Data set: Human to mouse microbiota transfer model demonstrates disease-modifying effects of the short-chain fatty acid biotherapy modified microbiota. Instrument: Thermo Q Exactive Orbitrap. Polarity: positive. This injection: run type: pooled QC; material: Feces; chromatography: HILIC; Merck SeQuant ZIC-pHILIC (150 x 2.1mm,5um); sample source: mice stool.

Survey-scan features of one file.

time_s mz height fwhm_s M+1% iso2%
203 403.285 4.7e6 34 28 -
203 511.303 3.7e6 24 32 -
203 459.348 2.2e6 54 - -
203 417.337 1.5e6 34 - -
203 311.238 1.2e6 26 - -
203 398.327 1.1e6 30 - -
203 399.327 1.1e6 45 - -
203 396.311 4.1e6 46 - -
203 455.278 3.2e6 25 - -
203 338.277 1.9e6 37 - -
203 409.332 1.4e6 28 - -
204 537.286 3.4e6 44 - -
204 479.373 3.0e6 42 - -
204 467.277 2.7e6 17 - -
204 493.294 2.5e6 32 - -
204 401.342 2.0e6 58 - -
204 732.559 2.0e6 19 - -
204 462.362 1.7e6 35 - -
204 364.285 1.5e6 32 - -
204 439.322 1.2e6 36 - -
204 363.273 1.1e6 19 - -
205 469.293 3.8e6 24 30 -
205 849.474 1.9e6 22 55 -
205 401.268 1.7e6 48 - -
205 432.355 1.1e6 24 - -
205 365.269 1.1e6 29 - -
206 394.294 5.0e6 42 24 -
206 946.529 2.5e6 32 - -
206 733.576 2.1e6 18 - -
206 471.273 2.0e6 21 44 -
206 339.289 1.8e6 50 - -
206 559.386 1.2e6 28 - -
206 444.352 1.1e6 20 - -
206 449.364 1.1e6 23 - -
207 377.267 4.7e6 36 - -
207 329.249 2.4e6 23 - -
207 199.170 1.9e6 65 - -
207 328.321 1.8e6 74 34 -
207 379.285 1.7e6 25 - -
207 429.338 1.2e6 40 - -
208 357.301 4.1e6 38 - -
208 300.263 3.2e6 33 - -
208 245.227 2.8e6 37 - -
208 536.275 2.7e6 41 - -
208 231.138 2.2e6 21 - -
208 443.353 2.2e6 37 - -
208 335.258 1.7e6 36 - -
208 345.243 1.5e6 34 - -
209 394.169 2.7e6 15 27 -
209 265.253 1.9e6 24 - -
209 380.281 1.5e6 20 - -
209 380.189 1.4e6 17 - -
209 411.195 1.2e6 15 - -
210 312.254 5.7e6 17 - -
210 388.306 5.3e6 53 34 -
210 452.374 1.8e6 33 - -
210 319.227 1.5e6 58 - -
210 455.316 1.5e6 24 - -
210 301.274 1.4e6 17 - -
210 344.280 1.2e6 24 - -
210 375.252 1.1e6 39 - -
211 311.222 4.1e6 44 - -
211 278.220 3.8e6 27 - -
211 219.175 3.1e6 28 - -
211 271.227 3.0e6 18 - -
211 378.266 2.4e6 33 - -
211 352.256 1.9e6 36 - -
211 288.254 1.9e6 14 - -
211 525.309 1.8e6 24 - -
211 301.217 1.7e6 25 - -
211 294.215 1.6e6 29 - -
211 475.342 1.6e6 54 - -
211 149.133 1.1e6 39 - -
211 358.302 1.1e6 24 - -
212 695.307 4.0e6 61 - -
212 376.259 1.9e6 34 - -
212 392.282 1.1e6 24 - -
213 597.329 4.7e6 29 - -
213 485.288 2.3e6 29 - -
213 947.531 1.7e6 24 - -
213 746.464 1.3e6 25 - -
213 441.263 1.3e6 16 - -
213 417.298 1.1e6 29 - -
213 371.279 2.9e6 25 - -
213 325.238 1.8e6 22 - -
213 538.288 1.4e6 74 - -
213 259.206 1.3e6 32 - -
213 347.260 1.2e6 27 - -
214 328.250 3.3e6 22 - -
214 326.306 3.2e6 71 28 -
214 413.211 2.8e6 16 - -
214 284.267 2.1e6 19 - -
214 436.307 1.2e6 24 - -
214 476.341 1.2e6 34 - -
214 478.356 1.1e6 45 - -
214 325.217 1.1e6 49 - -
214 599.341 1.1e6 28 - -
214 768.476 1.1e6 24 - -
215 354.273 5.6e6 56 - -
215 378.174 3.5e6 16 - -
215 343.228 1.9e6 37 - -
215 598.332 1.8e6 30 - -
215 298.274 1.5e6 26 - -
215 405.301 1.5e6 36 - -
215 308.207 1.4e6 14 - -
215 474.301 1.1e6 36 - -
215 361.238 1.1e6 71 - -
216 398.200 4.3e6 15 - -
216 526.315 3.1e6 24 - -
216 660.505 1.6e6 27 - -
216 445.333 1.2e6 19 - -
216 313.256 1.2e6 19 - -
216 425.342 1.2e6 55 - -
216 702.939 1.1e6 18 - -
216 191.107 1.1e6 71 - -
217 367.248 1.7e6 50 - -
217 95.086 1.1e6 19 - -
217 503.188 1.1e6 10 - -
217 592.374 1.1e6 10 - -
218 545.335 3.9e6 24 36 -
218 364.158 3.4e6 16 26 -
218 399.197 1.8e6 16 - -
218 680.423 1.5e6 15 - -
218 419.243 1.2e6 27 - -
218 179.144 1.2e6 50 - -
218 552.267 1.2e6 21 - -
219 488.240 2.8e6 21 - -
219 337.237 2.5e6 26 - -
219 501.307 1.8e6 24 - -
219 397.187 1.8e6 16 - -
219 384.184 1.6e6 19 - -
219 296.258 1.6e6 29 - -
219 533.341 1.5e6 22 - -
219 119.086 1.1e6 78 - -
220 261.222 3.9e6 24 - -
220 547.350 2.8e6 20 - -
220 543.282 2.3e6 39 - -
220 548.352 1.7e6 34 - -
220 466.229 1.4e6 14 - -
220 173.118 1.3e6 42 - -
221 415.212 3.8e6 46 - -
221 123.117 1.5e6 38 - -
221 155.107 1.5e6 70 - -
221 349.238 1.1e6 23 - -
222 433.242 3.0e6 51 - -
222 386.291 2.3e6 40 - -
222 295.192 2.2e6 19 - -
222 555.282 2.0e6 18 - -
222 410.164 1.5e6 14 - -
222 458.228 1.1e6 19 - -
222 304.249 5.7e6 58 - -
222 236.113 5.0e6 24 - -
222 256.264 2.2e6 67 - -
222 280.263 2.1e6 33 - -
222 460.244 1.8e6 29 - -
222 502.353 1.4e6 33 - -
222 469.332 1.1e6 16 - -
223 514.291 1.9e6 27 - -
223 396.275 1.5e6 52 - -
223 109.101 1.4e6 55 - -
223 443.318 1.3e6 34 - -
223 223.170 1.2e6 31 - -
223 159.066 1.2e6 13 - -
223 680.926 1.2e6 22 - -
223 724.451 1.2e6 33 68 -
223 542.407 1.1e6 27 - -
224 313.238 5.4e6 29 24 -
224 300.290 3.5e6 70 - -
224 369.263 2.8e6 52 - -
224 334.296 2.4e6 21 - -
224 277.181 1.9e6 17 - -
224 441.338 1.9e6 51 - -
224 279.159 1.5e6 55 - -
224 322.274 1.5e6 33 - -
224 223.097 1.1e6 23 - -
225 149.024 1.6e6 47 - -
225 416.216 1.4e6 47 - -
225 344.243 1.1e6 21 - -
226 287.222 2.7e6 24 - -
226 275.201 2.3e6 63 - -
226 319.191 2.2e6 24 - -
226 431.315 1.7e6 50 - -
226 551.307 1.2e6 36 - -
226 514.371 1.1e6 9 - -
226 530.286 1.1e6 14 - -
227 557.297 3.0e6 24 33 -
227 550.342 2.8e6 21 - -
227 396.148 2.1e6 13 - -
227 647.509 1.5e6 39 - -
227 473.327 1.4e6 28 - -
227 394.260 1.4e6 55 - -
227 476.240 1.2e6 21 - -
227 392.253 1.1e6 17 - -
227 259.191 1.1e6 48 - -
227 118.065 1.1e6 32 - -
227 563.310 1.1e6 8 - -
228 702.404 3.9e6 24 42 -
228 325.293 2.0e6 52 - -
228 584.325 1.3e6 46 - -
228 509.291 1.2e6 52 - -
228 379.173 1.2e6 23 - -
228 406.296 1.1e6 20 - -
228 558.401 1.1e6 40 - -
228 517.300 1.1e6 16 - -
229 614.386 1.4e6 54 63 -
229 286.275 1.3e6 46 - -
230 462.260 2.8e6 52 - -
230 553.340 2.6e6 45 - -
230 326.233 2.2e6 15 - -
230 696.311 1.9e6 44 - -
230 337.214 1.3e6 42 - -
230 487.343 1.2e6 60 - -
230 289.253 1.1e6 23 - -
231 541.266 2.3e6 20 33 -
231 436.306 1.3e6 5 - -
232 525.376 3.3e6 60 38 -
232 316.321 2.5e6 52 - -
232 504.370 2.3e6 30 - -
232 484.268 3.6e6 24 - -
232 633.354 2.0e6 45 - -
232 269.212 1.5e6 33 - -
232 177.055 1.3e6 64 - -
232 317.211 1.1e6 33 - -
233 358.270 2.2e6 24 - -
233 570.358 2.1e6 48 - -
233 445.290 1.8e6 23 - -
233 404.303 1.7e6 27 - -
233 658.412 1.6e6 46 - -
233 358.132 1.2e6 20 - -
234 158.154 2.8e6 30 - -
234 554.341 1.4e6 37 - -
234 467.303 1.2e6 17 - -
235 569.338 3.3e6 58 - -
235 378.238 2.1e6 24 - -
235 268.228 1.4e6 32 - -
235 559.312 1.3e6 22 - -
235 397.313 1.1e6 78 - -
236 408.312 2.1e6 33 - -
236 380.191 1.9e6 18 - -
236 414.195 1.6e6 30 - -
236 587.306 1.5e6 44 - -
236 379.245 1.3e6 29 - -
236 363.165 1.1e6 8 - -
237 525.272 2.0e6 19 - -
237 586.295 2.0e6 38 - -
237 228.196 1.7e6 39 - -
237 518.324 1.3e6 14 - -
237 406.233 1.2e6 37 - -
237 251.165 1.2e6 30 - -
237 508.371 1.2e6 70 - -
237 346.168 1.2e6 54 - -
237 429.306 1.1e6 21 - -
237 476.274 1.1e6 43 - -
237 341.211 1.1e6 66 - -
238 398.180 2.2e6 13 - -
238 464.241 1.2e6 48 - -
238 309.279 1.1e6 47 - -
238 589.303 1.1e6 14 - -
239 561.292 2.5e6 24 - -
239 217.108 1.2e6 22 - -
239 481.350 1.2e6 38 - -
240 422.314 1.9e6 5 - -
240 343.284 1.1e6 40 - -
241 423.275 1.3e6 17 - -
241 436.244 1.1e6 43 - -
241 339.253 2.9e6 69 - -
241 234.149 2.6e6 21 - -
241 696.434 1.3e6 34 - -
241 317.211 1.1e6 38 - -
242 363.195 2.8e6 28 - -
242 438.299 2.7e6 52 - -
242 289.293 1.9e6 30 - -
242 195.139 1.5e6 47 - -
242 608.386 1.3e6 32 - -
243 163.133 2.7e6 22 - -
243 253.217 2.1e6 19 - -
243 374.230 2.0e6 14 - -
243 305.249 1.9e6 71 - -
243 303.232 1.9e6 63 - -
243 357.263 1.8e6 50 - -
243 479.296 1.4e6 39 - -
243 373.259 1.3e6 36 - -
243 564.359 1.2e6 24 - -
243 503.288 1.2e6 35 - -
243 652.413 1.1e6 24 - -
244 480.309 3.8e6 54 - -
244 344.257 3.2e6 21 - -
244 391.285 2.5e6 24 - -
244 264.181 2.2e6 27 - -
244 323.259 2.2e6 62 - -
244 464.314 2.1e6 57 - -
244 289.238 2.0e6 18 - -
244 544.341 1.9e6 47 - -
244 249.149 1.4e6 57 - -
244 390.321 1.2e6 53 - -
244 352.223 1.1e6 20 - -
245 533.296 4.7e6 22 36 -
245 289.214 1.3e6 19 - -
245 398.327 1.2e6 34 - -
245 415.291 1.1e6 29 - -
246 478.293 3.8e6 48 - -
246 424.281 1.6e6 51 - -
246 304.285 1.6e6 46 - -
246 510.354 1.3e6 46 - -
247 333.264 5.7e6 14 19 -
247 542.326 1.7e6 34 - -
247 412.179 1.3e6 45 - -
247 696.541 1.1e6 20 - -
248 482.325 2.9e6 55 - -
248 284.295 2.2e6 43 - -
248 341.269 2.1e6 57 - -
248 445.234 2.0e6 28 - -
248 377.232 1.8e6 45 - -
248 213.149 1.6e6 32 - -
248 573.295 1.4e6 44 - -
248 456.298 1.4e6 48 - -
249 521.343 3.7e6 52 - -
249 423.362 2.4e6 71 - -
249 353.233 1.6e6 57 - -
249 483.364 1.3e6 36 - -
250 480.345 2.9e6 52 - -
250 441.202 2.7e6 39 - -
250 492.235 2.1e6 42 - -
250 321.243 2.0e6 80 - -
250 505.267 1.4e6 57 - -
250 467.303 1.1e6 14 - -
251 422.309 5.1e6 20 - -
251 478.255 2.3e6 24 - -
251 360.146 1.7e6 37 - -
251 349.179 1.6e6 23 - -
251 519.282 1.3e6 22 - -
251 399.327 1.2e6 20 - -
251 494.323 2.1e6 43 - -
251 335.222 1.8e6 42 - -
251 466.325 1.5e6 59 - -
251 414.259 1.4e6 20 - -
251 411.193 1.3e6 41 - -
252 523.360 3.5e6 54 - -
252 427.267 2.6e6 23 - -
252 364.223 1.2e6 9 - -
253 471.347 2.8e6 44 - -
253 244.191 1.5e6 13 - -
254 596.352 5.2e6 33 - -
254 346.259 3.5e6 20 - -
254 411.329 2.1e6 31 - -
254 531.313 1.5e6 70 - -
254 475.378 1.1e6 30 - -
256 597.367 5.5e6 32 35 -
256 279.171 5.2e6 19 - -
256 482.361 3.4e6 45 - -
256 412.270 2.3e6 52 - -
256 307.264 1.9e6 46 - -
256 567.319 1.9e6 25 - -
256 575.308 1.4e6 27 - -
256 506.355 1.1e6 9 - -
257 313.177 1.6e6 38 - -
257 702.410 1.3e6 16 - -
258 452.277 1.8e6 43 - -
258 432.281 1.5e6 18 - -
258 489.358 1.2e6 50 - -
258 517.301 1.1e6 19 - -
258 503.337 1.1e6 24 - -
258 423.275 1.1e6 15 - -
259 330.240 2.2e6 14 - -
259 283.283 1.8e6 62 - -
259 430.280 1.5e6 44 - -
259 315.194 1.1e6 40 - -
260 498.286 2.2e6 26 - -
260 828.514 1.2e6 50 - -
260 410.255 1.2e6 69 - -
260 636.400 1.2e6 35 - -
260 553.295 1.9e6 20 44 -
260 360.214 1.6e6 16 - -
260 410.292 1.3e6 35 - -
261 355.248 1.5e6 49 - -
262 305.187 2.9e6 14 - -
262 392.217 2.6e6 47 - -
262 457.334 2.0e6 36 - -
262 680.519 2.0e6 73 - -
262 325.274 1.9e6 71 - -
262 413.174 1.7e6 15 - -
262 476.307 1.5e6 28 - -
262 340.259 1.3e6 43 - -
262 446.232 1.1e6 51 - -
263 439.357 4.1e6 65 40 -
263 376.224 2.4e6 33 - -
263 481.314 1.4e6 42 - -
263 472.351 1.1e6 12 - -
264 498.347 1.8e6 49 - -
264 180.102 1.7e6 25 - -
265 413.251 1.1e6 12 - -
267 473.363 1.9e6 40 48 -
267 361.295 1.7e6 32 - -
268 455.350 3.1e6 51 - -
268 459.383 2.0e6 63 - -
268 357.206 1.4e6 42 - -
268 423.321 1.1e6 12 - -
269 561.330 1.2e6 33 - -
269 118.065 1.1e6 50 - -
270 624.448 1.7e6 35 - -
